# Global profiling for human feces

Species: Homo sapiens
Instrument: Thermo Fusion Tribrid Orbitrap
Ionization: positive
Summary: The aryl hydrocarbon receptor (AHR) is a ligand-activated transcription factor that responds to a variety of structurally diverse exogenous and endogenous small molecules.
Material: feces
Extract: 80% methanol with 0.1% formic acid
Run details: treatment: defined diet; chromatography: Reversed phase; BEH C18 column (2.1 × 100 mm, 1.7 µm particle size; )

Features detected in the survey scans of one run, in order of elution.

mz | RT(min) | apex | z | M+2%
635.3080 | 8.07 | 2.8e5 | - | -
353.1495 | 8.07 | 2.6e5 | - | -
309.2060 | 8.07 | 1.9e5 | - | -
298.0737 | 8.07 | 1.3e5 | - | -
420.2493 | 8.07 | 9.3e4 | - | -
484.2809 | 8.07 | 8.3e4 | - | -
188.0707 | 8.07 | 7.2e4 | - | -
259.1441 | 8.09 | 3.5e5 | - | -
343.1903 | 8.09 | 1.2e5 | - | -
694.4224 | 8.09 | 1.1e5 | 2 | -
150.5597 | 8.09 | 9.4e4 | - | -
253.1798 | 8.09 | 9.1e4 | - | -
219.1743 | 8.09 | 7.0e4 | - | -
309.0869 | 8.11 | 6.6e5 | - | -
185.1172 | 8.11 | 5.8e5 | - | -
130.0653 | 8.11 | 4.9e5 | - | -
190.0863 | 8.11 | 4.4e5 | - | -
121.1014 | 8.11 | 3.9e5 | - | -
625.3600 | 8.11 | 2.5e5 | - | -
203.1278 | 8.11 | 1.9e5 | - | -
223.1329 | 8.11 | 1.3e5 | - | -
141.5544 | 8.11 | 1.3e5 | - | -
451.9329 | 8.11 | 1.2e5 | - | -
140.1152 | 8.11 | 1.2e5 | - | -
198.1489 | 8.11 | 1.1e5 | - | -
463.2836 | 8.11 | 1.0e5 | 3 | -
295.1652 | 8.11 | 8.5e4 | - | -
351.1550 | 8.11 | 8.2e4 | - | -
591.3179 | 8.13 | 2.7e5 | - | -
325.1757 | 8.13 | 1.7e5 | - | -
457.6081 | 8.13 | 1.2e5 | 3 | -
316.1435 | 8.13 | 1.1e5 | - | -
239.1390 | 8.15 | 1.6e5 | - | -
312.1343 | 8.15 | 9.0e4 | - | -
505.2184 | 8.17 | 8.9e4 | - | -
472.2443 | 8.19 | 1.0e6 | 1 | -
317.1515 | 8.19 | 6.0e5 | 1 | -
256.0968 | 8.19 | 1.8e5 | - | -
325.1378 | 8.19 | 1.7e5 | 2 | -
148.8362 | 8.19 | 1.2e5 | - | -
